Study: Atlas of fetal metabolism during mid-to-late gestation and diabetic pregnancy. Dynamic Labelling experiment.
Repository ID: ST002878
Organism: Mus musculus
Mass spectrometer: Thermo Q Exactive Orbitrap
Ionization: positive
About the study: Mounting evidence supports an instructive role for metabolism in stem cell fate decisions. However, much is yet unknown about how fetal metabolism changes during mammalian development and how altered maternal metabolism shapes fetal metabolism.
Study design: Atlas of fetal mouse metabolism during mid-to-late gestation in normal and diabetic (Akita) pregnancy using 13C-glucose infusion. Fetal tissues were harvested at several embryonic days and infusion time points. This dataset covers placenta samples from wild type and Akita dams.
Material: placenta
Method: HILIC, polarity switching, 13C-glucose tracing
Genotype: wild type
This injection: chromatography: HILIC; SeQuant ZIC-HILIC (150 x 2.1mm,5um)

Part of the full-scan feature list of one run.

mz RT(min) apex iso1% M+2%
204.0625 5.56 4.4e4 - -
118.0652 5.56 4.3e4 - -
149.0262 5.56 3.3e4 - -
91.0545 5.56 2.8e4 - -
121.0644 5.56 2.4e4 - -
270.1183 5.56 2.0e4 - -
284.0023 5.56 1.6e4 - -
198.1230 5.56 1.6e4 - -
211.1045 5.56 1.4e4 - -
244.1104 5.56 1.3e4 - -
341.9607 5.56 1.3e4 - -
349.9923 5.56 1.1e4 - -
137.0593 5.56 1.1e4 - -
167.0690 5.56 1.0e4 - -
228.0526 5.56 1.0e4 - -
294.0310 5.56 9.4e3 - -
95.0493 5.56 9.4e3 - -
409.9472 5.56 9.4e3 - -
183.0774 5.56 9.2e3 - -
407.9504 5.56 7.4e3 - -
163.0708 5.56 7.0e3 - -
94.0653 5.56 6.9e3 - -
117.1023 5.56 6.8e3 - -
234.1326 5.61 5.7e4 13 -
102.0551 5.61 2.3e4 - -
198.0882 5.61 2.2e4 - -
119.0838 5.61 2.2e4 - -
125.1069 5.61 2.0e4 - -
155.0810 5.61 1.7e4 - -
225.0861 5.61 1.4e4 - -
107.0704 5.61 1.3e4 - -
106.0863 5.61 1.2e4 - -
249.1070 5.61 1.1e4 - -
277.0880 5.61 1.1e4 - -
154.1332 5.61 6.4e3 - -
144.0651 5.66 8.0e4 - -
247.1278 5.66 4.1e4 - -
126.0910 5.66 3.8e4 - -
270.9569 5.66 3.7e4 - -
116.0772 5.66 3.5e4 - -
112.1089 5.66 2.6e4 - -
170.1168 5.66 2.5e4 - -
193.1328 5.66 2.0e4 - -
313.1743 5.66 1.9e4 - -
116.0847 5.66 1.7e4 - -
353.2052 5.66 1.6e4 - -
212.9987 5.66 1.6e4 - -
206.1017 5.66 1.6e4 - -
116.0811 5.66 1.6e4 - -
234.9808 5.66 1.4e4 - -
116.0608 5.66 1.2e4 - -
202.1064 5.66 1.1e4 - -
115.0865 5.66 1.1e4 - -
239.1477 5.66 1.0e4 - -
81.0173 5.66 8.2e3 - -
123.1167 5.66 7.0e3 - -
83.0858 5.66 5.9e3 - -
229.1173 5.72 8.5e4 - -
147.0218 5.72 7.9e4 - -
164.9942 5.72 5.3e4 - -
82.9452 5.72 4.1e4 - -
365.2054 5.72 3.7e4 - -
213.0937 5.72 3.6e4 - -
192.0495 5.72 3.6e4 - -
98.9843 5.72 3.1e4 - -
196.8644 5.72 3.0e4 - -
217.1173 5.72 2.9e4 - -
256.8194 5.72 2.8e4 - -
215.1382 5.72 2.7e4 - -
198.8613 5.72 2.3e4 - -
345.0009 5.72 2.2e4 - -
130.0495 5.72 2.0e4 - -
256.9784 5.72 2.0e4 - -
98.0602 5.72 2.0e4 - -
254.0682 5.72 1.9e4 - -
96.9219 5.72 1.8e4 - -
219.1331 5.72 1.8e4 - -
142.0858 5.72 1.7e4 - -
104.1071 5.72 1.7e4 - -
258.1324 5.72 1.6e4 - -
168.0683 5.72 1.6e4 - -
158.0807 5.72 1.5e4 - -
113.1091 5.72 1.5e4 - -
135.1011 5.72 1.4e4 - -
140.9031 5.72 1.4e4 - -
234.1075 5.72 1.3e4 - -
129.0655 5.72 1.2e4 - -
179.1254 5.72 1.1e4 - -
184.1325 5.72 9.5e3 - -
111.1169 5.72 9.4e3 - -
80.0498 5.72 7.4e3 - -
119.0832 5.77 7.1e4 - -
138.0520 5.77 5.9e4 - -
173.0203 5.77 5.1e4 - -
162.0757 5.77 5.0e4 - -
269.0385 5.77 4.6e4 - -
128.0702 5.77 3.7e4 - -
112.1080 5.77 3.0e4 - -
292.0341 5.77 2.8e4 - -
245.1234 5.77 2.4e4 - -
286.1384 5.77 2.4e4 - -
156.1014 5.77 2.4e4 - -
136.0614 5.77 2.1e4 - -
154.0261 5.77 2.1e4 - -
344.0892 5.77 1.8e4 - -
261.1195 5.77 1.3e4 - -
190.0341 5.77 1.2e4 - -
141.0906 5.77 1.0e4 - -
247.0777 5.77 9.7e3 - -
245.1057 5.77 9.7e3 - -
97.0650 5.77 6.6e3 - -
322.0533 5.83 4.7e4 - -
246.0938 5.83 4.6e4 - -
267.1362 5.83 3.6e4 - -
85.0279 6.09 7.7e4 - -
85.0246 6.09 5.0e4 - -
85.0260 6.19 8.4e4 - -
83.0466 6.28 8.3e4 - -
192.1223 6.43 8.1e4 - -
95.0606 6.48 5.7e4 - -
90.0916 6.48 4.8e4 - -
112.0870 6.48 4.5e4 - -
111.0684 6.48 4.0e4 - -
111.0553 6.48 3.8e4 - -
309.1279 6.54 8.9e4 - -
206.0476 6.54 7.7e4 - -
331.1098 6.54 4.1e4 - -
172.1327 6.54 3.4e4 - -
188.1275 6.54 2.6e4 - -
194.1170 6.54 2.2e4 - -
246.1802 6.54 1.2e4 - -
193.0942 6.60 6.5e4 - -
426.0456 6.60 5.3e4 - -
212.0861 6.60 5.2e4 - -
172.1156 6.60 3.8e4 - -
144.0651 6.60 3.5e4 - -
355.0726 6.60 3.1e4 - -
190.1067 6.60 2.9e4 - -
365.2054 6.60 2.9e4 - -
222.0965 6.60 2.6e4 - -
405.1976 6.60 1.8e4 - -
186.0757 6.60 1.6e4 - -
144.9927 6.60 1.4e4 - -
111.0441 6.60 1.4e4 - -
122.0962 6.60 1.3e4 - -
252.0476 6.60 1.2e4 - -
172.1521 6.60 1.1e4 - -
187.1259 6.60 1.0e4 - -
111.0805 6.60 9.7e3 - -
392.0324 6.65 7.1e4 - -
132.1015 6.65 6.3e4 - -
223.0803 6.65 4.4e4 - -
291.1362 6.65 3.5e4 - -
422.1040 6.65 2.6e4 - -
384.1482 6.65 2.6e4 - -
109.1012 6.65 2.6e4 - -
190.0493 6.65 2.5e4 - -
97.0277 6.65 2.4e4 - -
279.0467 6.65 2.4e4 - -
229.1288 6.65 2.0e4 - -
187.0596 6.65 2.0e4 - -
366.1379 6.65 1.5e4 - -
279.1580 6.65 1.4e4 - -
240.1416 6.65 1.4e4 - -
274.1862 6.65 1.4e4 - -
170.1171 6.65 1.0e4 - -
433.3295 6.65 9.0e3 - -
87.0556 6.70 8.3e4 - -
185.0317 6.70 8.2e4 - -
177.0241 6.70 5.9e4 - -
708.0767 6.70 5.9e4 - -
116.0342 6.70 5.3e4 - -
158.1170 6.70 4.9e4 - -
345.1251 6.70 4.0e4 - -
203.0477 6.70 3.8e4 - -
174.1119 6.70 3.3e4 - -
564.0480 6.70 2.4e4 - -
112.1152 6.70 1.9e4 - -
107.0703 6.70 1.8e4 - -
125.1072 6.70 1.8e4 - -
118.0650 6.70 1.4e4 - -
80.0498 6.70 1.4e4 - -
106.0863 6.70 1.3e4 - -
177.1248 6.70 1.2e4 - -
111.1168 6.70 1.2e4 - -
391.2825 6.70 1.1e4 - -
81.0173 6.70 5.9e3 - -
131.0467 6.76 8.6e4 - -
524.0558 6.76 8.1e4 - -
261.1434 6.76 7.9e4 - -
428.0353 6.76 6.3e4 - -
219.0967 6.76 6.0e4 - -
810.1284 6.76 4.1e4 - -
112.0392 6.76 3.4e4 - -
358.1624 6.76 2.6e4 - -
73.9012 6.76 2.2e4 - -
135.1012 6.76 1.8e4 - -
146.1648 6.76 1.5e4 - -
117.0657 6.76 1.3e4 - -
143.0392 6.76 9.7e3 - -
272.0750 6.81 7.5e4 - -
401.2128 6.81 4.1e4 - -
213.0935 6.81 3.9e4 - -
219.1333 6.81 2.8e4 - -
168.0683 6.81 2.4e4 - -
151.0385 6.81 2.3e4 - -
232.0813 6.81 2.1e4 - -
168.0652 6.81 1.3e4 - -
96.0890 6.81 8.8e3 - -
114.0549 6.86 7.8e4 - -
330.0708 6.86 6.9e4 - -
190.0703 6.86 5.7e4 - -
252.1434 6.86 4.7e4 - -
112.0229 6.86 3.8e4 - -
940.9816 6.86 2.4e4 - -
158.1535 6.86 2.1e4 - -
491.1775 6.91 5.8e4 - -
473.1175 6.96 7.3e4 - -
131.0337 6.96 6.5e4 - -
231.1442 6.96 4.7e4 - -
261.6031 6.96 3.9e4 - -
204.0860 6.96 3.8e4 - -
370.0509 7.02 8.8e4 - -
86.0956 7.02 7.4e4 - -
71.0712 7.02 3.6e4 - -
84.0459 7.02 2.7e4 - -
71.0727 7.07 6.4e4 - -
258.0828 7.07 5.8e4 - -
302.0723 7.07 4.1e4 - -
112.1146 7.07 3.9e4 - -
98.9819 7.07 3.0e4 - -
249.1070 7.12 7.8e4 - -
72.0556 7.12 7.7e4 - -
469.1959 7.12 7.3e4 - -
87.0555 7.12 6.7e4 - -
666.1176 7.12 6.0e4 - -
414.0645 7.12 5.4e4 - -
130.0860 7.12 3.2e4 - -
367.1482 7.12 2.8e4 - -
86.0958 7.17 8.3e4 - -
87.0790 7.17 7.6e4 - -
154.0581 7.17 5.8e4 - -
231.0927 7.22 6.0e4 - -
330.1379 7.22 3.1e4 - -
271.0346 7.27 4.9e4 - -
245.1121 7.27 3.5e4 - -
173.0915 7.32 8.4e4 - -
435.1416 7.32 7.9e4 - -
368.1412 7.37 7.9e4 23 -
177.1229 7.37 6.8e4 - -
335.0931 7.37 6.1e4 - -
412.1113 7.37 5.8e4 - -
86.0968 7.37 5.4e4 - -
100.1122 7.37 5.3e4 - -
212.0830 7.37 5.1e4 - -
204.1332 7.37 4.4e4 - -
288.1041 7.37 4.1e4 - -
406.1299 7.37 3.4e4 - -
266.1224 7.37 3.4e4 - -
396.1626 7.37 3.3e4 - -
399.1275 7.37 2.8e4 - -
186.1230 7.37 2.6e4 - -
331.1097 7.37 2.6e4 - -
208.0590 7.37 2.2e4 - -
264.0464 7.37 2.1e4 - -
297.0334 7.42 8.9e4 - -
375.0884 7.42 7.5e4 - -
443.0911 7.42 7.1e4 - -
421.1095 7.42 6.7e4 - -
227.1130 7.42 4.5e4 - -
184.0478 7.42 4.2e4 - -
214.0057 7.42 3.9e4 - -
85.0480 7.42 3.2e4 - -
184.0912 7.42 3.0e4 - -
384.1132 7.42 3.0e4 - -
319.0151 7.42 2.9e4 - -
425.0425 7.42 2.8e4 - -
132.1015 7.42 2.0e4 - -
214.0134 7.47 6.1e4 - -
100.0217 7.47 4.8e4 - -
374.0942 7.47 4.7e4 - -
148.0225 7.47 2.8e4 - -
128.0816 7.47 2.7e4 - -
790.6441 7.47 2.3e4 - -
251.0535 7.47 2.1e4 - -
112.1075 7.47 1.9e4 - -
141.1130 7.47 1.6e4 - -
184.2736 7.47 1.0e4 - -
340.0281 7.53 7.8e4 - -
335.0623 7.53 7.5e4 - -
212.1040 7.53 5.3e4 - -
212.1028 7.53 3.9e4 - -
147.0890 7.53 3.4e4 - -
790.8002 7.53 2.3e4 - -
372.1396 7.53 2.2e4 - -
790.8779 7.53 2.1e4 - -
263.0483 7.53 1.5e4 - -
423.1810 7.53 1.4e4 - -
274.0888 7.53 1.4e4 - -
186.2211 7.53 1.1e4 - -
102.1279 7.53 7.9e3 - -
86.0968 7.58 5.7e4 - -
427.1041 7.58 3.8e4 - -
284.0312 7.58 3.6e4 - -
790.5697 7.58 2.9e4 - -
168.9629 7.58 2.7e4 - -
187.0801 7.58 2.4e4 - -
224.0266 7.58 1.9e4 - -
315.1570 7.58 1.9e4 - -
173.0804 7.58 1.8e4 - -
150.0756 7.58 1.8e4 - -
223.0318 7.58 1.6e4 - -
790.9545 7.58 1.4e4 - -
166.0624 7.58 1.3e4 - -
358.1046 7.58 1.2e4 - -
230.2467 7.58 1.0e4 - -
400.0489 7.63 7.7e4 - -
216.9838 7.63 7.4e4 - -
74.0241 7.63 6.3e4 - -
199.9903 7.63 5.6e4 - -
140.0103 7.63 5.4e4 - -
378.0673 7.63 5.0e4 - -
298.0997 7.63 3.7e4 - -
541.1854 7.63 3.4e4 - -
168.0684 7.63 2.4e4 - -
156.0262 7.63 2.1e4 - -
146.1647 7.63 1.9e4 - -
673.3472 7.63 1.8e4 - -
405.0364 7.63 1.8e4 - -
263.0534 7.63 1.6e4 - -
381.1487 7.63 1.5e4 - -
187.1260 7.63 1.4e4 - -
209.0680 7.63 1.2e4 - -
71.0727 7.63 9.4e3 - -
137.0957 7.63 9.2e3 - -
203.0475 7.68 8.4e4 - -
504.1776 7.68 4.5e4 - -
133.0605 7.68 3.9e4 - -
164.0911 7.68 3.8e4 - -
161.1280 7.68 3.2e4 - -
272.1706 7.68 3.1e4 - -
238.9656 7.68 1.8e4 - -
482.1954 7.68 1.7e4 - -
128.0704 7.68 1.5e4 - -
380.1024 7.68 1.3e4 - -
113.1091 7.68 1.2e4 - -
131.0812 7.68 1.2e4 - -
445.1631 7.73 8.1e4 16 -
214.0578 7.73 5.8e4 - -
191.0656 7.73 5.2e4 - -
560.0768 7.73 4.7e4 - -
238.0910 7.73 4.2e4 - -
193.0939 7.73 3.6e4 - -
268.0283 7.73 2.8e4 - -
255.0634 7.73 2.5e4 - -
409.1710 7.73 2.0e4 - -
308.0625 7.73 1.8e4 - -
141.0654 7.73 1.4e4 - -
133.0968 7.73 1.2e4 - -
582.0579 7.73 1.0e4 - -
139.0498 7.73 6.9e3 - -
190.0250 7.79 7.4e4 - -
511.0943 7.79 6.0e4 - -
576.1907 7.79 3.5e4 - -
115.0865 7.79 3.0e4 - -
263.0726 7.79 2.9e4 - -
252.0480 7.79 2.6e4 - -
212.0069 7.79 2.5e4 - -
361.1814 7.79 2.3e4 - -
114.0549 7.79 2.2e4 - -
260.0519 7.79 1.7e4 - -
145.0603 7.79 1.6e4 - -
144.9270 7.79 1.5e4 - -
431.0713 7.79 1.2e4 - -
548.1686 7.79 1.1e4 - -
264.0385 7.79 1.1e4 - -
177.0997 7.79 9.6e3 - -
130.0972 7.79 9.3e3 - -
81.0173 7.79 8.9e3 - -
236.0806 7.79 8.5e3 - -
97.0286 7.84 6.6e4 - -
363.1349 7.84 4.6e4 - -
175.1073 7.84 3.5e4 - -
347.0235 7.84 3.1e4 - -
135.0219 7.84 3.0e4 - -
203.1129 7.84 2.8e4 - -
164.9296 7.84 2.4e4 - -
304.0988 7.84 2.4e4 - -
339.0686 7.84 2.4e4 - -
213.0150 7.84 2.0e4 - -
87.0794 7.84 1.7e4 - -
140.0426 7.84 1.6e4 - -
116.1434 7.84 1.6e4 - -
584.1558 7.84 1.2e4 - -
153.0457 7.84 1.0e4 - -
119.0580 7.90 8.9e4 - -
76.0397 7.90 8.3e4 - -
214.0135 7.90 7.2e4 - -
213.0394 7.90 5.6e4 - -
205.0813 7.90 5.3e4 - -
